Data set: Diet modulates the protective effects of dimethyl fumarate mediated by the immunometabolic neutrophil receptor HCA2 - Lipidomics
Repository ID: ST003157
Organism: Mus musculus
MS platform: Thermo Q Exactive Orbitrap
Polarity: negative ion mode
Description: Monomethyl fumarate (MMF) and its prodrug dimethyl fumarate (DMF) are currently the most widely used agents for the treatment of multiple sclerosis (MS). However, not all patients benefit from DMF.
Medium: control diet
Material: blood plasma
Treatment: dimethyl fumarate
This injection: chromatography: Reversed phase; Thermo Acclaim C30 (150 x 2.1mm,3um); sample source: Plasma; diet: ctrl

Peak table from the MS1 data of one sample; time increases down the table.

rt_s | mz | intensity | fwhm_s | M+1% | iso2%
820 | 1062.5912 | 3.6e5 | 18 | - | -
820 | 1130.5783 | 2.8e5 | 21 | 57 | 21
820 | 930.5892 | 2.6e5 | 16 | 53 | 16
820 | 563.5546 | 2.5e5 | 15 | 42 | 10
820 | 1198.5662 | 2.2e5 | 18 | 60 | 23
820 | 1266.5517 | 1.6e5 | 18 | 60 | -
820 | 626.5510 | 1.4e5 | 12 | 44 | -
820 | 998.5774 | 1.4e5 | 16 | 60 | 21
820 | 599.5318 | 1.2e5 | 12 | 40 | 31
820 | 1066.5651 | 1.1e5 | 15 | 55 | -
820 | 1334.5389 | 1.1e5 | 18 | 69 | -
820 | 794.5755 | 9.2e4 | 15 | 52 | -
820 | 1134.5530 | 8.5e4 | 12 | 57 | -
820 | 1402.5255 | 7.9e4 | 16 | 72 | -
820 | 1470.5142 | 6.5e4 | 13 | 69 | -
820 | 1052.5607 | 6.4e4 | 16 | - | -
820 | 1202.5415 | 6.3e4 | 12 | 53 | -
820 | 1120.5479 | 5.7e4 | 16 | - | -
820 | 984.5739 | 5.1e4 | 16 | - | -
820 | 1188.5353 | 4.9e4 | 13 | - | -
820 | 1270.5292 | 4.6e4 | 13 | 70 | -
820 | 1079.5819 | 3.5e4 | 18 | 76 | -
822 | 805.6487 | 7.8e4 | 15 | - | -
822 | 854.6330 | 5.4e4 | 18 | - | -
822 | 800.6122 | 3.5e4 | 10 | - | -
825 | 1026.6073 | 1.2e5 | 20 | 66 | -
825 | 943.6769 | 1.1e5 | 16 | 72 | -
825 | 1355.8458 | 7.3e4 | 16 | 70 | -
825 | 1011.6653 | 7.1e4 | 16 | 59 | -
825 | 815.6680 | 6.3e4 | 17 | - | -
825 | 1162.5836 | 6.1e4 | 20 | 68 | -
825 | 1079.6508 | 5.6e4 | 11 | - | -
825 | 1230.5699 | 5.2e4 | 18 | - | -
825 | 1456.5597 | 3.9e4 | 16 | - | -
825 | 1298.5599 | 3.5e4 | 17 | - | -
827 | 875.6900 | 5.3e5 | 16 | 53 | 16
827 | 904.5728 | 3.7e5 | 15 | 57 | 18
827 | 972.5605 | 2.2e5 | 15 | 50 | 17
827 | 958.6200 | 1.8e5 | 20 | 59 | 24
827 | 1251.5888 | 1.6e5 | 21 | 57 | 23
827 | 1040.5485 | 1.6e5 | 17 | 50 | -
827 | 1319.5770 | 1.2e5 | 21 | 62 | -
827 | 1108.5362 | 9.1e4 | 17 | 59 | -
827 | 1094.5952 | 8.6e4 | 18 | 54 | -
827 | 1387.5665 | 7.7e4 | 21 | 58 | -
827 | 1037.5985 | 7.1e4 | 14 | - | -
827 | 1176.5219 | 6.4e4 | 15 | - | -
827 | 735.5041 | 5.9e4 | 90 | - | -
827 | 896.6401 | 4.5e4 | 18 | - | -
830 | 979.6390 | 6.9e5 | 16 | 54 | 18
830 | 1047.6272 | 4.7e5 | 18 | 56 | 17
830 | 780.6388 | 4.6e5 | 13 | 47 | 13
830 | 1115.6143 | 3.4e5 | 18 | 61 | 16
830 | 1183.6021 | 2.4e5 | 21 | 60 | 19
830 | 754.5787 | 2.2e5 | 15 | 45 | -
830 | 1605.3676 | 1.8e5 | 10 | 49 | -
830 | 816.6164 | 1.5e5 | 15 | 51 | 29
830 | 1570.8763 | 1.2e5 | 10 | 165 | -
830 | 894.6279 | 1.0e5 | 10 | - | -
830 | 1061.6411 | 1.0e5 | 18 | 56 | -
830 | 1646.9788 | 9.3e4 | 13 | 85 | -
830 | 2268.5481 | 8.4e4 | 10 | 75 | -
830 | 1510.9018 | 7.7e4 | 13 | 95 | -
830 | 1129.6297 | 7.5e4 | 18 | 59 | -
830 | 1197.6190 | 6.7e4 | 18 | - | -
830 | 1387.8733 | 6.5e4 | 13 | 62 | -
830 | 636.5960 | 6.5e4 | 10 | - | -
830 | 1224.7679 | 6.0e4 | 10 | - | -
830 | 1662.8284 | 5.5e4 | 14 | 66 | -
830 | 969.6056 | 5.5e4 | 16 | - | -
830 | 723.5970 | 5.5e4 | 14 | - | -
830 | 1105.5814 | 5.0e4 | 14 | - | -
830 | 2335.5380 | 4.8e4 | 10 | 83 | -
830 | 822.5680 | 4.5e4 | 10 | - | -
830 | 1876.8196 | 4.2e4 | 12 | 101 | -
830 | 1621.8524 | 3.9e4 | 12 | - | -
830 | 1062.8908 | 3.9e4 | 14 | 95 | -
830 | 682.6022 | 3.7e4 | 14 | - | -
830 | 955.8958 | 3.6e4 | 10 | - | -
833 | 1672.8568 | 4.8e5 | 14 | 96 | 42
833 | 878.6531 | 2.8e5 | 14 | 48 | 44
833 | 956.6700 | 2.7e5 | 14 | 49 | -
833 | 1469.3962 | 2.7e5 | 10 | 55 | -
833 | 610.5801 | 2.6e5 | 9 | 44 | -
833 | 1537.3837 | 2.1e5 | 10 | 72 | -
833 | 1740.8438 | 2.0e5 | 14 | 92 | 35
833 | 1008.7215 | 2.0e5 | 16 | 51 | 22
833 | 656.5863 | 1.8e5 | 14 | 39 | -
833 | 905.6722 | 1.5e5 | 9 | 55 | -
833 | 926.9176 | 1.4e5 | 14 | 76 | -
833 | 1502.8865 | 1.4e5 | 10 | 165 | -
833 | 925.6670 | 1.3e5 | 18 | 49 | -
833 | 1639.3648 | 1.1e5 | 10 | 83 | -
833 | 1550.8958 | 1.1e5 | 14 | 92 | 40
833 | 993.6539 | 1.1e5 | 18 | 49 | -
833 | 892.9238 | 1.1e5 | 16 | 81 | -
833 | 960.9118 | 1.0e5 | 14 | 98 | -
833 | 1673.3622 | 9.9e4 | 10 | - | -
833 | 1808.8332 | 9.3e4 | 12 | 84 | 54
833 | 1639.8662 | 9.3e4 | 10 | 101 | -
